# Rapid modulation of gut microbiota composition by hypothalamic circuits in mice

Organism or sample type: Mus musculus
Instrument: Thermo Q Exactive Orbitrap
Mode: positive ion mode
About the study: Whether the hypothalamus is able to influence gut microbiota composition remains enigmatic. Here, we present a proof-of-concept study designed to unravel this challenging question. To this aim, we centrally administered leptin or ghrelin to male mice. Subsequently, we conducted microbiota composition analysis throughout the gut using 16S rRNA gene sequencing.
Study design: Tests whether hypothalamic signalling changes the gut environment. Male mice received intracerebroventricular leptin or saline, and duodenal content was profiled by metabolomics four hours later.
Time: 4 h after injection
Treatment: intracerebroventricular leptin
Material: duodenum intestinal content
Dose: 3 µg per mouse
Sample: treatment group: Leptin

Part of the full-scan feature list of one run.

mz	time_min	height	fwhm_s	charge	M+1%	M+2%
222.1488	12.51	4.4e4	55	-	-	-
640.4391	12.56	5.3e5	13	-	-	-
333.1401	12.56	3.1e5	13	-	-	-
204.0867	12.56	1.5e5	26	-	-	-
499.2662	12.56	7.3e4	13	-	-	-
597.4080	12.56	7.1e4	13	-	-	-
344.2275	12.56	6.7e4	90	-	-	-
401.2868	12.61	5.9e5	16	1	16	-
113.0710	12.61	3.7e5	20	-	-	-
594.3244	12.61	3.1e5	16	-	-	-
554.3294	12.61	1.6e5	13	-	-	-
114.0346	12.61	1.5e5	33	-	-	-
83.0407	12.61	1.4e5	33	-	-	-
114.0781	12.61	4.7e4	48	-	-	-
498.3398	12.67	1.0e6	16	1	24	-
79.9898	12.67	9.7e5	48	-	-	-
205.0819	12.67	2.4e5	29	-	-	-
305.1453	12.67	1.4e5	23	-	-	-
172.0717	12.67	5.5e4	13	-	-	-
186.0761	12.67	5.3e4	58	-	-	-
86.0236	12.67	4.8e4	90	-	-	-
426.3208	12.67	4.5e4	58	-	-	-
199.1806	12.67	4.1e4	48	-	-	-
238.0449	12.72	1.7e6	16	-	-	-
198.0526	12.72	7.9e5	10	-	-	-
242.1150	12.72	7.9e5	13	-	-	-
122.0812	12.72	4.8e5	10	-	-	-
86.0712	12.72	3.0e5	260	-	-	-
129.1022	12.72	2.9e5	23	-	-	-
249.6734	12.72	2.8e5	20	2	25	-
173.0209	12.72	1.8e5	13	-	-	-
84.0444	12.72	1.5e5	109	-	-	-
354.2133	12.72	9.1e4	13	-	-	-
114.0761	12.72	6.5e4	68	-	-	-
154.0975	12.72	5.1e4	48	-	-	-
496.2872	12.72	5.0e4	26	-	-	-
100.0757	12.78	1.4e6	23	-	-	-
141.1134	12.78	9.6e5	19	-	-	-
227.1444	12.78	5.9e5	13	-	-	-
248.1239	12.78	5.3e5	13	-	-	-
146.0924	12.78	3.9e5	16	-	-	-
110.0573	12.78	2.2e5	32	-	-	-
278.1345	12.78	1.8e5	19	-	-	-
128.0818	12.78	1.8e5	128	-	-	-
782.3791	12.78	1.6e5	13	-	-	-
382.2446	12.78	1.5e5	16	-	-	-
758.5690	12.78	1.1e5	81	-	-	-
475.2637	12.78	1.1e5	19	-	-	-
602.2715	12.78	7.2e4	29	-	-	-
425.3368	12.78	6.9e4	100	-	-	-
212.1491	12.78	6.7e4	90	-	-	-
101.0710	12.78	6.4e4	94	-	-	-
156.0768	12.78	6.3e4	97	-	-	-
496.3391	12.78	6.0e4	71	-	-	-
176.1281	12.78	5.2e4	36	-	-	-
181.1335	12.78	4.8e4	48	-	-	-
403.2543	12.78	4.4e4	13	-	-	-
228.1284	12.78	4.0e4	52	-	-	-
314.1231	12.83	1.6e6	13	-	-	-
234.1083	12.83	9.4e5	13	-	-	-
276.1189	12.83	4.5e5	10	-	-	-
113.1074	12.83	2.2e5	16	-	-	-
191.0662	12.83	1.8e5	13	-	-	-
81.0472	12.83	1.4e5	45	-	-	-
451.2660	12.83	1.4e5	19	-	-	-
470.3329	12.83	9.3e4	32	-	-	-
132.1069	12.83	7.9e4	23	-	-	-
598.3668	12.83	6.8e4	13	-	-	-
102.1278	12.83	4.5e4	55	-	-	-
95.0562	12.83	4.4e4	58	-	-	-
348.3104	12.83	4.3e4	49	-	-	-
148.0968	12.89	4.5e5	16	-	-	-
415.2912	12.89	1.3e5	19	-	-	-
278.1967	12.89	1.3e5	13	-	-	-
386.1853	12.89	7.7e4	13	-	-	-
114.0741	12.89	7.1e4	32	-	-	-
222.1345	12.89	4.5e4	35	-	-	-
177.0870	12.94	1.3e6	13	-	-	-
152.0706	12.94	8.4e5	29	1	8	-
373.2806	12.94	8.1e5	35	1	20	-
151.0866	12.94	2.3e5	26	-	-	-
83.0398	12.94	1.7e5	38	-	-	-
262.1031	12.94	1.0e5	16	-	-	-
659.3872	12.94	1.0e5	26	-	-	-
335.1557	12.94	9.3e4	29	-	-	-
252.1440	12.94	8.2e4	29	-	-	-
219.1338	12.94	5.3e4	26	-	-	-
145.9856	12.94	4.9e4	23	-	-	-
228.1342	12.94	4.9e4	39	-	-	-
202.1550	12.94	4.6e4	39	-	-	-
406.2950	12.94	4.3e4	42	-	-	-
166.0724	12.94	4.1e4	26	-	-	-
218.1135	12.99	1.2e6	13	-	-	-
207.0975	12.99	9.6e5	22	1	7	-
242.1151	12.99	6.3e5	16	-	-	-
358.2082	12.99	5.5e5	16	-	-	-
350.7334	12.99	3.3e5	10	-	-	-
700.4600	12.99	2.5e5	10	-	-	-
429.7374	12.99	1.8e5	13	-	-	-
99.0553	12.99	5.6e4	84	-	-	-
133.0608	13.05	1.1e6	13	-	-	-
134.0601	13.05	7.8e4	19	-	-	-
343.2085	13.05	6.2e4	13	-	-	-
474.3282	13.05	4.6e4	19	-	-	-
439.2662	13.10	5.5e5	19	1	21	-
235.0924	13.10	2.9e5	13	-	-	-
415.1928	13.10	2.6e5	19	-	-	-
414.1980	13.10	1.7e5	19	-	-	-
136.0968	13.10	1.3e5	16	-	-	-
110.0581	13.10	1.3e5	58	-	-	-
437.1750	13.10	1.2e5	16	-	-	-
150.0774	13.10	7.6e4	35	-	-	-
148.9935	13.10	5.6e4	29	-	-	-
228.1957	13.10	5.3e4	55	-	-	-
166.1226	13.10	4.7e4	68	-	-	-
432.2796	13.10	4.5e4	29	-	-	-
226.0120	13.10	4.0e4	26	-	-	-
116.0666	13.10	4.0e4	26	-	-	-
100.0757	13.15	1.6e6	19	-	-	-
123.0553	13.15	9.7e5	64	-	-	-
227.1250	13.15	4.7e5	68	-	-	-
319.1245	13.15	2.1e5	16	-	-	-
430.3022	13.15	1.7e5	16	-	-	-
319.1609	13.15	1.4e5	22	-	-	-
107.9669	13.15	1.3e5	29	-	-	-
547.3234	13.15	8.4e4	19	-	-	-
142.9480	13.15	7.4e4	22	-	-	-
186.0874	13.15	6.0e4	29	-	-	-
240.1340	13.15	5.3e4	16	-	-	-
230.1862	13.15	4.6e4	58	-	-	-
209.9460	13.15	4.3e4	26	-	-	-
248.1239	13.21	4.7e5	13	-	-	-
204.0979	13.21	4.3e5	16	-	-	-
177.1023	13.21	2.5e5	52	-	-	-
469.2768	13.21	2.2e5	16	-	-	-
387.2710	13.21	1.8e5	13	-	-	-
266.1596	13.21	1.7e5	22	-	-	-
187.1441	13.21	1.3e5	39	-	-	-
419.2419	13.21	8.6e4	16	-	-	-
444.3181	13.21	8.2e4	16	-	-	-
256.1752	13.21	5.1e4	84	-	-	-
68.0496	13.21	4.7e4	71	-	-	-
269.1072	13.21	4.7e4	45	-	-	-
137.0458	13.26	1.2e6	19	-	-	-
121.0648	13.26	7.9e5	48	-	-	-
401.2868	13.26	4.8e5	16	-	-	-
110.0591	13.26	1.0e5	80	-	-	-
110.0708	13.26	8.9e4	19	-	-	-
242.6656	13.26	8.7e4	13	-	-	-
325.1325	13.26	7.5e4	13	-	-	-
157.0607	13.26	7.1e4	19	-	-	-
93.0651	13.26	5.5e4	29	-	-	-
213.1233	13.26	4.5e4	32	-	-	-
375.2234	13.31	2.4e5	13	-	-	-
484.3241	13.31	2.3e5	19	-	-	-
81.0424	13.31	1.3e5	64	-	-	-
376.2956	13.31	1.0e5	61	-	-	-
75.0571	13.31	6.1e4	77	-	-	-
300.2013	13.31	5.8e4	29	-	-	-
124.0870	13.31	4.3e4	32	-	-	-
540.3139	13.37	5.0e5	13	-	-	-
276.6607	13.42	2.8e5	13	-	-	-
552.3134	13.42	2.6e5	22	-	-	-
122.0811	13.42	1.7e5	26	-	-	-
181.0972	13.42	5.5e4	67	-	-	-
64.5264	13.47	2.0e6	13	-	-	-
296.0654	13.47	1.7e6	16	1	9	-
100.0756	13.47	1.4e6	16	-	-	-
104.1070	13.47	1.3e6	19	1	7	-
794.2974	13.47	9.6e5	13	-	-	-
98.9833	13.47	7.1e5	9	-	-	-
371.1687	13.47	5.6e5	16	-	-	-
553.1687	13.47	4.1e5	13	-	-	-
234.1083	13.47	3.0e5	22	-	-	-
166.0264	13.47	2.8e5	13	-	-	-
64.7772	13.47	2.3e5	13	-	-	-
166.0618	13.47	2.2e5	13	-	-	-
442.3016	13.47	1.8e5	19	-	-	-
443.5887	13.47	1.7e5	16	-	-	-
541.3454	13.47	1.3e5	16	-	-	-
352.2961	13.47	1.1e5	74	-	-	-
196.0968	13.47	9.2e4	58	-	-	-
190.1437	13.47	9.0e4	116	-	-	-
167.0816	13.47	8.9e4	87	-	-	-
142.0612	13.47	7.7e4	54	-	-	-
181.0719	13.47	7.7e4	80	-	-	-
107.0604	13.47	5.5e4	138	-	-	-
308.0905	13.53	1.0e6	16	-	-	-
258.0017	13.53	8.5e5	13	-	-	-
591.3499	13.53	4.9e5	13	-	-	-
67.0418	13.53	4.8e5	74	-	-	-
131.0815	13.53	3.0e5	22	-	-	-
117.0658	13.53	2.6e5	26	-	-	-
296.1789	13.53	2.4e5	13	-	-	-
258.1804	13.53	1.7e5	13	-	-	-
305.1450	13.53	1.5e5	26	-	-	-
110.0201	13.53	1.2e5	183	-	-	-
173.1285	13.53	1.1e5	48	-	-	-
387.2962	13.53	9.5e4	16	-	-	-
96.0574	13.53	8.1e4	158	-	-	-
